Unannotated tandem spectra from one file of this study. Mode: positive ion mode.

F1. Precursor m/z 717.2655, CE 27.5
137.060 4
192.066 5
201.054 31
220.052 8
231.065 5
235.075 20
248.047 6
263.070 27
265.050 6
280.073 11
291.065 8
308.067 3
313.107 4
323.091 100
392.112 6
488.171 21
516.166 51

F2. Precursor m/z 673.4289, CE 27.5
69.508 2
107.086 1
463.266 1
673.429 100

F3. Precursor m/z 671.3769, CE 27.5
67.055 1
69.402 2
249.110 1
671.376 100

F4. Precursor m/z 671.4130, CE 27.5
79.055 1
91.055 1
95.086 1
249.147 1
671.413 100

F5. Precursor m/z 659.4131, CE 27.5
67.055 1
89.060 1
105.070 1
133.086 1
599.222 1
627.219 1
659.410 100

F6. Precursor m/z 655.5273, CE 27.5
67.055 1
81.070 1
105.070 1
109.102 1
200.065 1
637.519 1
655.528 100

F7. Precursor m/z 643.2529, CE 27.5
55.055 1
67.055 1
69.071 1
79.055 1
81.071 1
93.070 1
95.086 1
107.086 1
121.911 1
170.920 1
301.069 1
312.878 1
643.253 100

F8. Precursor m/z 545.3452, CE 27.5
69.398 2
81.071 1
527.404 1
545.342 100

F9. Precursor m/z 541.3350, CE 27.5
55.055 1
57.071 1
67.055 1
69.070 1
81.070 1
95.086 1
109.028 1
239.236 1
256.263 1
327.108 1
541.334 100

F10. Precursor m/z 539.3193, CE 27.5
86.097 1
104.107 1
184.074 1
539.319 100

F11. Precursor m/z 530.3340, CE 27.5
136.062 100
530.334 10

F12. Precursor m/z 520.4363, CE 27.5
81.071 100
90.897 37
93.071 73
95.086 95
105.070 50
107.086 79
109.102 48
119.085 36
121.102 42
137.096 38
147.117 45
165.128 33
184.074 64

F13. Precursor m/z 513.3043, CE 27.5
72.082 1
81.070 1
88.023 1
95.086 1
95.128 1
112.928 1
119.086 1
159.118 1
183.118 1
203.053 1
219.139 1
229.126 1
256.263 1
283.264 1
390.107 1
449.305 1
513.303 100

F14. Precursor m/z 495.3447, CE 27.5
55.055 1
81.071 1
95.086 1
124.938 1
155.071 1
156.964 3
463.212 1
495.345 100

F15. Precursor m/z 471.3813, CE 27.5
63.028 1
70.820 1
109.027 1
471.381 100

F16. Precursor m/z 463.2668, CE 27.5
67.055 2
79.055 1
81.071 1
91.055 1
93.071 1
95.086 1
105.071 1
107.086 1
109.102 1
185.044 1
186.967 1
285.102 1
287.053 1
335.261 1
343.212 1
463.267 100

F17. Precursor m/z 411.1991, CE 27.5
56.050 1
70.066 1
72.081 1
84.081 1
85.029 1
86.097 1
104.053 1
110.024 1
120.081 1
152.071 1
163.040 1
170.093 1
203.053 1
249.147 1
338.134 1
411.200 100

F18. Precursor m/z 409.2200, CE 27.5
79.055 1
81.071 1
91.055 1
93.070 1
95.086 2
98.976 1
105.070 1
107.086 1
109.101 1
119.086 1
121.101 1
131.086 1
133.101 1
135.117 1
159.117 1
161.132 1
173.133 1
187.149 1
211.149 1
227.179 1
269.227 1
309.191 1
335.181 1
409.220 100

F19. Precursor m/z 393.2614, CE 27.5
55.055 1
67.055 1
71.086 1
79.055 1
81.071 1
83.086 1
93.071 1
95.086 1
98.985 1
105.070 1
155.011 1
333.176 1
351.182 1
393.261 100

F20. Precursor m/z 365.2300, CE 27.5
55.019 1
55.055 1
56.966 1
57.034 1
67.055 1
69.071 1
70.038 2
79.055 1
81.071 2
91.055 1
93.071 1
95.050 1
95.086 1
98.976 1
105.071 1
107.086 1
109.065 1
109.101 1
112.112 1
116.987 1
195.051 1
267.144 1
273.184 1
285.154 1
291.196 1
333.192 1
347.221 1
365.230 100

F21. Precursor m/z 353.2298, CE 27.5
69.831 1
335.221 1
353.230 100

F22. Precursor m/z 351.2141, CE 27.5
81.070 1
140.182 1
160.970 1
351.214 100

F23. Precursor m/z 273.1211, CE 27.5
156.042 100

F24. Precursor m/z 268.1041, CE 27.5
136.062 100
268.104 6

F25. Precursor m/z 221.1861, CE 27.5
60.082 4
104.107 100

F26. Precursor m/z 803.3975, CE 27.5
347.038 38
803.398 100

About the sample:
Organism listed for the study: Bassia scoparia
Mass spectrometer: Q Exactive
Dataset: Reference metabolome of Bassia scoparia, several tissues, redundant spectra removed
